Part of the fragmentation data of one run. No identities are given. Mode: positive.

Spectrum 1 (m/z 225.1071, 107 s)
# ++ 5-20%
105.013
# ++++ above 50% of base peak
127.118 207.139 149.053 207.099

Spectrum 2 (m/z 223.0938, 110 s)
# + below 5%
217.048 192.034 195.110 198.953 140.107 217.018 124.075 165.096 200.023 210.132
# ++ 5-20%
197.124 142.050
# ++++ above 50% of base peak
223.094

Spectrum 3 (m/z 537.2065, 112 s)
# + below 5%
261.015 233.061 337.007 219.221 339.106 521.113
# ++ 5-20%
338.107 337.054 225.116 225.092 365.140 173.093 535.178
# ++++ above 50% of base peak
337.105

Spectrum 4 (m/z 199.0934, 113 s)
# ++ 5-20%
153.095 127.110 183.092
# ++++ above 50% of base peak
199.090

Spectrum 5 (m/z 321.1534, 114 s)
# ++ 5-20%
305.133 319.083 319.226 185.006 223.088 207.008
# +++ 20-50%
304.148
# ++++ above 50% of base peak
321.157 303.131

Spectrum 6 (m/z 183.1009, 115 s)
# + below 5%
109.106 99.044 125.026 167.125 137.079 101.056
# ++ 5-20%
123.077 125.061 95.069 167.103
# +++ 20-50%
165.092
# ++++ above 50% of base peak
183.098

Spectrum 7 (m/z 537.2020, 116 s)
# + below 5%
365.138 338.069 339.109 299.019 317.028 389.046 435.116 340.265 332.959 521.983
# ++ 5-20%
338.105 225.109 223.095
# ++++ above 50% of base peak
337.103

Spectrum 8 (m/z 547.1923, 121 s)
# + below 5%
339.110 479.023 499.117 177.084 337.012 489.020 465.041 165.022 233.026 235.098
# ++ 5-20%
337.060
# +++ 20-50%
338.107 233.078
# ++++ above 50% of base peak
337.103

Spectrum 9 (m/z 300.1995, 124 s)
# + below 5%
89.059 284.146 239.178
# ++ 5-20%
284.179 133.083 134.095 221.132 239.156 298.138 263.131 177.110 283.106 251.133
# ++++ above 50% of base peak
283.176

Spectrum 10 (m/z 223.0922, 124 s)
# + below 5%
189.088 205.019 137.062
# ++ 5-20%
206.089 105.033 177.101 207.070 141.134
# ++++ above 50% of base peak
223.091

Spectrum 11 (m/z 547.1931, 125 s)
# + below 5%
233.052 513.174 339.120 409.084 339.107 338.992 545.176 338.013 339.167 235.050 340.116
# ++ 5-20%
233.082 338.108
# ++++ above 50% of base peak
337.104

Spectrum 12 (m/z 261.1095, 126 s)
# + below 5%
127.075 214.093 241.091
# ++ 5-20%
101.055 143.108 227.085 137.088 91.043 192.078 258.002 181.091 233.055 207.141
# ++++ above 50% of base peak
261.106

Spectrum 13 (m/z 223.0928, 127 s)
# ++ 5-20%
183.067 197.013 197.055 181.073 185.043 127.067 163.073 218.078 205.091 159.002 128.076
# ++++ above 50% of base peak
223.094

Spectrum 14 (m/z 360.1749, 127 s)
# ++ 5-20%
163.014 105.035 106.037 167.069 233.068 245.010 342.101 210.065 339.199 131.076 181.041 287.087
# +++ 20-50%
164.080
# ++++ above 50% of base peak
163.075

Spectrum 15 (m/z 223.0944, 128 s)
# ++ 5-20%
95.089 154.066 149.101 205.127 164.075
# ++++ above 50% of base peak
223.094

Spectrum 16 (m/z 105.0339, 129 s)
# + below 5%
105.225
# ++ 5-20%
105.071 104.995
# ++++ above 50% of base peak
105.034

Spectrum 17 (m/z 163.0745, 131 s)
# +++ 20-50%
105.032
# ++++ above 50% of base peak
163.073

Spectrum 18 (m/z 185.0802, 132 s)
# ++ 5-20%
153.059 134.946 123.078 171.103 154.053 97.069
# +++ 20-50%
167.103
# ++++ above 50% of base peak
185.078

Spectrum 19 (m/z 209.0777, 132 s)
# + below 5%
193.072 179.031
# ++ 5-20%
194.065 195.063 105.031 178.063 148.090 193.149 99.043 177.056 162.009 194.028
# +++ 20-50%
149.061
# ++++ above 50% of base peak
209.076

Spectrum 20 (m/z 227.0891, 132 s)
# ++ 5-20%
125.052 195.072 153.089 167.094 183.047 208.074 167.068 211.139 209.090 151.002 195.089 149.058 109.054
# ++++ above 50% of base peak
227.088

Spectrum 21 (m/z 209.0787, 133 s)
# ++ 5-20%
109.097 179.024 111.072
# +++ 20-50%
182.138 190.040 194.022 99.045 105.069 194.047 125.043 151.036 178.062
# ++++ above 50% of base peak
149.062

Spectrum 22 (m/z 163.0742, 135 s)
# ++ 5-20%
123.116 105.024 133.064
# ++++ above 50% of base peak
163.078

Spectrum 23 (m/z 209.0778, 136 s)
# ++ 5-20%
105.036 194.061 181.084 191.111 179.023 193.126 181.063 105.021 153.088 194.023
# +++ 20-50%
149.062
# ++++ above 50% of base peak
209.076

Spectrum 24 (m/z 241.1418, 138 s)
# ++++ above 50% of base peak
164.083 207.130 212.134 223.128 239.112 101.063 125.092 175.111 163.087 183.102 169.055 90.943 205.116 181.103

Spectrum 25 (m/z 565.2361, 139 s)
# + below 5%
267.116 368.138 255.007 354.155 257.123 113.030 353.078 314.998
# ++ 5-20%
252.126 365.127 253.120 338.095
# +++ 20-50%
337.107
# ++++ above 50% of base peak
251.121

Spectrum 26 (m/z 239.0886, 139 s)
# ++ 5-20%
161.100 164.071 123.041 123.108 147.060 155.174 223.131 221.167 121.069 199.958 195.067
# +++ 20-50%
163.077 105.036
# ++++ above 50% of base peak
239.087

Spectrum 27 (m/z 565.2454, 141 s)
# + below 5%
252.099 366.138 253.143 243.151 287.034 269.099 337.995 171.144 339.115 233.068
# ++ 5-20%
252.128 337.103 365.143
# ++++ above 50% of base peak
251.121

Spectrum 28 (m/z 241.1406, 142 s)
# ++ 5-20%
183.068 194.843 221.017 181.085 165.088 227.011 105.039 181.048 221.780 165.125 173.132 206.090 139.061
# ++++ above 50% of base peak
241.139

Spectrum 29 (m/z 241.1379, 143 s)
# ++ 5-20%
116.968 123.118 204.982 225.032 194.113 225.144 181.079 212.982 163.113
# +++ 20-50%
164.083 223.115 205.113 100.048
# ++++ above 50% of base peak
241.136

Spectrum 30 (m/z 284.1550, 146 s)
# ++ 5-20%
130.098 234.995 259.052 177.143 165.076 247.232 163.143 177.015 97.103
# +++ 20-50%
265.257 265.129 185.153 223.091
# ++++ above 50% of base peak
284.159

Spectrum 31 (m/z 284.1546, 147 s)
# ++ 5-20%
249.124 255.128
# +++ 20-50%
266.146 265.254 247.129 247.250 211.134 201.047 129.090 241.056 184.126 209.200 191.102
# ++++ above 50% of base peak
265.138

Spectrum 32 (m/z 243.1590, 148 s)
# ++ 5-20%
179.106 215.192
# +++ 20-50%
125.096 177.001 201.076 207.093 165.088 127.115 128.098 163.057 153.095 151.115
# ++++ above 50% of base peak
207.137 243.155

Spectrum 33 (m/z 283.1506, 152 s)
# + below 5%
118.050 107.082 121.091 255.003 95.083 97.070 181.130 203.106 281.155
# ++ 5-20%
247.241 99.046 281.117
# +++ 20-50%
265.136
# ++++ above 50% of base peak
283.149

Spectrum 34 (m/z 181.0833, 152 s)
# ++ 5-20%
93.068 159.945 163.101 107.085 165.056 159.973
# ++++ above 50% of base peak
181.083

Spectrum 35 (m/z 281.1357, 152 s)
# ++ 5-20%
139.115 227.189 115.074 171.135 265.214 167.109 107.082 125.092 95.090 163.144 138.044
# +++ 20-50%
265.144 97.099
# ++++ above 50% of base peak
281.134

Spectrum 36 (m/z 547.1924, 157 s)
# + below 5%
231.066 372.161 365.107 365.138 234.083 179.127 387.143 371.133
# ++ 5-20%
233.079 339.114 249.070 375.174
# +++ 20-50%
338.105
# ++++ above 50% of base peak
337.105

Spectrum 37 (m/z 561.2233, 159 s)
# ++ 5-20%
389.128 213.049 511.235 212.016 267.158 272.077 257.108
# +++ 20-50%
337.102 365.143 231.058 249.070 221.076 388.137
# ++++ above 50% of base peak
387.133

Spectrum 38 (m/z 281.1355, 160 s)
# ++ 5-20%
107.082 163.151 279.106 97.064 105.019 264.244 111.082 147.082 183.121 143.111 199.053 225.041
# +++ 20-50%
265.254
# ++++ above 50% of base peak
281.134

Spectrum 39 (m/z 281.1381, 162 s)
# ++ 5-20%
279.117 235.089 247.132 222.086 153.126 157.046 265.252 183.145 123.038 126.139 131.033 177.081 135.051
# ++++ above 50% of base peak
281.137

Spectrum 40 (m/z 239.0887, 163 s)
# ++ 5-20%
233.069 220.109 96.049 237.117 223.132 218.069 235.069 105.033 203.112 221.111 99.046 163.038
# +++ 20-50%
163.071
# ++++ above 50% of base peak
239.091

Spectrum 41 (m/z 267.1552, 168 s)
# + below 5%
265.141 265.125 207.149 161.091 159.081 135.065 189.049 155.106 185.119 95.043
# ++ 5-20%
249.115 141.091 249.151
# ++++ above 50% of base peak
267.154

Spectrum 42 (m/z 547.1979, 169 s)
# + below 5%
338.072 323.140 279.121 339.109 365.110 280.107 321.121 311.158 186.991 307.159
# ++ 5-20%
338.108 233.072 338.053
# ++++ above 50% of base peak
337.103

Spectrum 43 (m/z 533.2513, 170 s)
# + below 5%
181.028
# ++ 5-20%
210.159 337.100 249.108 372.203 323.161 338.108 307.149 125.101 211.169 211.072 385.156
# +++ 20-50%
191.143
# ++++ above 50% of base peak
209.154

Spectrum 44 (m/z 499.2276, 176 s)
# + below 5%
497.203 339.111 267.156 267.098 343.111 317.142 261.105 287.080 463.240 216.058
# ++ 5-20%
181.049 185.116
# +++ 20-50%
338.105
# ++++ above 50% of base peak
337.103

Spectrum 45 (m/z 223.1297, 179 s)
# + below 5%
93.069 165.011 207.102 147.103 105.026 121.102 195.091 149.016
# ++ 5-20%
153.086
# ++++ above 50% of base peak
223.129

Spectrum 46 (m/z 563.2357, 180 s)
# ++ 5-20%
286.123 251.126 288.103 322.138 494.074
# +++ 20-50%
319.102 563.242 301.080 365.141 267.172 561.261 285.115 292.113
# ++++ above 50% of base peak
337.103

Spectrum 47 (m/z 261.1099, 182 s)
# +++ 20-50%
232.098 253.068
# ++++ above 50% of base peak
181.122 243.117 245.164 97.107 244.161 227.128 141.099 133.089 157.024 225.143 243.140 221.110

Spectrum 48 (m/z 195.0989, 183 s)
# ++ 5-20%
178.133 133.091 177.091 133.106 167.127 179.068
# ++++ above 50% of base peak
195.097

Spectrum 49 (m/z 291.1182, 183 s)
# + below 5%
157.941 193.069 211.134 211.155
# ++ 5-20%
289.174 101.091 189.038 215.135 137.098 231.143 246.053 289.107 219.043
# ++++ above 50% of base peak
291.119

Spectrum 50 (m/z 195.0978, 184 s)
# +++ 20-50%
111.048 95.127 142.857
# ++++ above 50% of base peak
97.103 143.933 177.122 149.064 177.094 99.049 119.078 154.084 131.974

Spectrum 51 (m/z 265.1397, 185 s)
# + below 5%
249.143 209.116 203.142 207.140 263.079 190.050 189.132 229.074 231.142 247.146 121.088 246.143 188.118
# ++++ above 50% of base peak
265.139

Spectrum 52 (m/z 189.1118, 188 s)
# ++ 5-20%
125.101 135.066 171.101 99.080 156.045 125.081 143.108 145.102
# ++++ above 50% of base peak
189.110

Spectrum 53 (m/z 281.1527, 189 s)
# ++ 5-20%
161.092 187.080 147.085 263.148 188.095 108.052 188.117 235.059 125.099 269.126 263.239
# +++ 20-50%
133.063 187.111
# ++++ above 50% of base peak
107.049

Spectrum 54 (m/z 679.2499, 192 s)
# + below 5%
367.139 365.191 335.187 335.150 368.154 321.164 363.148 367.234 338.146
# ++ 5-20%
366.138 338.110 365.054
# ++++ above 50% of base peak
365.133 337.103

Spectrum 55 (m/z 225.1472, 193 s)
# ++ 5-20%
191.139 139.116 97.029 137.094 181.120 167.109 89.020 163.091 165.083 209.098
# +++ 20-50%
207.133 99.082 161.103
# ++++ above 50% of base peak
225.143

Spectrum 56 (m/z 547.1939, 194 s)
# + below 5%
339.115 234.083 335.178 526.970 235.049 235.084 233.116 163.061
# ++ 5-20%
233.079
# +++ 20-50%
338.109
# ++++ above 50% of base peak
337.103

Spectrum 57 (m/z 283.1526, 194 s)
# ++++ above 50% of base peak
207.064 85.104 107.044 160.996 217.087 247.235 281.139 193.064 158.974 103.052 223.086 266.261 114.097 125.130

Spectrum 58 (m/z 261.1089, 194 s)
# + below 5%
207.009 243.157 245.137
# ++ 5-20%
183.131 190.109 191.110 225.156 165.068 151.110 228.164 215.016 222.121
# +++ 20-50%
243.120
# ++++ above 50% of base peak
261.107

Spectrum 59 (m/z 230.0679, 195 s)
# ++ 5-20%
163.022 150.059 106.034 145.019 180.004 225.066
# +++ 20-50%
149.060 160.994 212.096 179.001
# ++++ above 50% of base peak
105.033 215.021 230.069 197.008

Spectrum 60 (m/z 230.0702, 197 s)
# ++ 5-20%
197.016 212.100 179.002 106.035 181.036 207.045 163.034 163.018 107.040
# +++ 20-50%
150.062 160.986 149.060
# ++++ above 50% of base peak
105.032 215.024

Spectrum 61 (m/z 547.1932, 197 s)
# + below 5%
339.111 234.084 335.146 337.164 337.180 340.107
# ++ 5-20%
338.109 233.078
# ++++ above 50% of base peak
337.104

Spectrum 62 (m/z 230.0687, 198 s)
# ++ 5-20%
160.956 125.051 183.079 211.133 186.093 145.013
# +++ 20-50%
215.020 179.005 151.062 196.139 197.011
# ++++ above 50% of base peak
212.106 149.065 105.028

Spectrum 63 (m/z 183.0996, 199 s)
# ++ 5-20%
107.088 159.971 177.975 134.013
# ++++ above 50% of base peak
183.099

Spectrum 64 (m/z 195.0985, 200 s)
# + below 5%
184.079 109.099 110.068 105.031 178.043 189.055 143.103 155.053
# ++ 5-20%
177.123 109.040 123.048
# ++++ above 50% of base peak
195.097

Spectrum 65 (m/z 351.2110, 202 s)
# + below 5%
211.089 236.103 175.094 277.097 99.032 273.185
# ++ 5-20%
349.200 333.208 333.304 227.112 232.070 235.085
# +++ 20-50%
349.154
# ++++ above 50% of base peak
351.210

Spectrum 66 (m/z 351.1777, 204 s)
# ++ 5-20%
235.087 333.207 293.144 236.097 333.303 293.098 151.065 248.093 289.059 305.048 264.146 333.150
# +++ 20-50%
349.173
# ++++ above 50% of base peak
351.180

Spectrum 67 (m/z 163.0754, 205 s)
# ++ 5-20%
105.030 89.059 106.038
# ++++ above 50% of base peak
163.072

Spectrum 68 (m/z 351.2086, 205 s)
# + below 5%
236.101 333.213 291.101 183.057 349.143 220.141 294.091 247.135 105.031 237.114
# ++ 5-20%
235.099 349.173 293.141
# ++++ above 50% of base peak
351.212

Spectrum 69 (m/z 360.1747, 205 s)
# ++ 5-20%
289.168 337.203 215.019 249.147 99.058 325.202 297.138 200.994 153.056 175.099 163.007 259.080 163.024
# ++++ above 50% of base peak
163.072

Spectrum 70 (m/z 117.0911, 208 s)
# ++ 5-20%
116.105
# +++ 20-50%
117.067
# ++++ above 50% of base peak
117.091

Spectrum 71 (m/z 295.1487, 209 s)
# ++ 5-20%
179.132 168.074 293.172 262.043 119.079 233.153 165.103 267.058 151.111 285.066 179.997 195.115 219.211
# ++++ above 50% of base peak
295.147

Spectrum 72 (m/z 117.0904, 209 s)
# ++++ above 50% of base peak
117.092

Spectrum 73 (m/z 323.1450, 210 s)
# ++ 5-20%
173.126 265.099 270.096 225.134 277.109 221.059 121.105 317.091 283.027 306.223 273.111 227.195
# +++ 20-50%
321.149
# ++++ above 50% of base peak
323.144

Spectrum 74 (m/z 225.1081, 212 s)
# +++ 20-50%
181.123 212.974
# ++++ above 50% of base peak
173.128 121.069 99.009 183.138 127.031 209.159 167.069 105.029 169.119 121.093 207.117 161.095

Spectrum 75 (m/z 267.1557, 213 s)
# + below 5%
125.078 113.065 169.051 185.128 249.181
# ++ 5-20%
251.147 123.056 149.023 209.109 122.067 227.204 249.090 230.144
# ++++ above 50% of base peak
267.155

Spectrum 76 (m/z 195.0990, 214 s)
# +++ 20-50%
113.953
# ++++ above 50% of base peak
136.089 179.072 180.075 113.093 177.096 131.089

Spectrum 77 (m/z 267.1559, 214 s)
# +++ 20-50%
105.030 181.122
# ++++ above 50% of base peak
249.140 248.112 167.070 265.138 133.098 221.141 109.102 181.044 247.092 135.110 195.056 207.041

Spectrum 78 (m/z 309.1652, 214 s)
# ++ 5-20%
307.129 139.115 207.125 233.039 231.129 151.063 263.187 205.034 244.124
# +++ 20-50%
291.161 273.176 293.181 167.152
# ++++ above 50% of base peak
309.167

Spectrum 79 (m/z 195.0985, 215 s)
# + below 5%
149.117 119.074 81.073 105.016 166.076
# ++ 5-20%
107.090 135.075 166.094
# ++++ above 50% of base peak
195.095

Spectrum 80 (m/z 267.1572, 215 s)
# ++ 5-20%
193.083 265.230 233.179 185.796 123.117 209.102 233.158 207.099 95.087 200.040 231.096 181.080 201.070
# ++++ above 50% of base peak
267.155

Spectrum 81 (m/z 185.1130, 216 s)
# ++ 5-20%
85.034
# +++ 20-50%
163.112 145.112 163.075 129.053 97.054 167.116 149.104 109.099 144.093 91.054 162.086 163.059
# ++++ above 50% of base peak
185.114

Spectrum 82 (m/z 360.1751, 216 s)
# ++ 5-20%
187.065 298.050 105.034 164.077 90.044 198.157 304.164 267.023 221.115 105.016 233.154 323.186 222.114
# ++++ above 50% of base peak
163.075

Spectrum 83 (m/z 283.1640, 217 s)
# ++ 5-20%
147.060 173.060 139.111 265.163 149.055 178.157
# +++ 20-50%
211.075 125.096 189.127 265.255 95.052 97.060 239.024
# ++++ above 50% of base peak
107.050

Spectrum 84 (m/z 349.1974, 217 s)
# ++ 5-20%
181.037 189.101 347.162 333.246 111.107 327.171 245.117 313.150 347.245 105.072 212.131 191.093 223.134
# ++++ above 50% of base peak
349.199

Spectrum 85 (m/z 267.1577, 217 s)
# ++ 5-20%
221.101 245.098 197.013 243.052 161.109 111.042 181.080 237.093 250.116 250.137 263.106 204.185 213.110
# ++++ above 50% of base peak
267.156

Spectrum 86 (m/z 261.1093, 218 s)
# +++ 20-50%
157.083
# ++++ above 50% of base peak
200.020 183.127 229.053 227.130 245.233 259.235 203.045 207.099

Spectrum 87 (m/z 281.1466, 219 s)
# +++ 20-50%
221.130 143.122 129.063 265.084 211.071 149.019 223.087 125.132 123.075 249.053 215.031 220.032 195.030
# ++++ above 50% of base peak
281.144

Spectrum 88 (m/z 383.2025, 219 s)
# ++ 5-20%
86.071 381.226 261.096 179.055 178.093 152.106 243.178 123.048 239.107
# +++ 20-50%
265.121 381.149 109.025
# ++++ above 50% of base peak
383.203 381.185

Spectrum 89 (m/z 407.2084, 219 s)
# +++ 20-50%
255.071 230.159 244.086 127.078
# ++++ above 50% of base peak
405.189 405.159 209.082 251.116 373.175 215.104 233.080 260.998 177.097 282.145

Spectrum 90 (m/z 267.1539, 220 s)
# ++ 5-20%
233.149 204.978 181.092 227.207 251.170 243.010 163.140 248.177 258.940 249.147 105.034 167.100
# +++ 20-50%
249.184
# ++++ above 50% of base peak
267.156

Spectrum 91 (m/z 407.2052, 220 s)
# ++ 5-20%
391.181 105.036 343.054 179.112 371.220 123.045 269.051 348.081 203.054
# +++ 20-50%
405.195 251.106 251.136 405.232
# ++++ above 50% of base peak
407.209

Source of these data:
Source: Homo sapiens
Mass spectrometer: maXis
Preparation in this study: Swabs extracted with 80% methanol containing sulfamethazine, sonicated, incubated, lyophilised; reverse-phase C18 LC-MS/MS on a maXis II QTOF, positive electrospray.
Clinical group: deceased
Material: skin swab
Method: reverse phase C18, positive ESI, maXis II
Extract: 80% methanol
Treatment: decomposition of donor body outdoors
Title: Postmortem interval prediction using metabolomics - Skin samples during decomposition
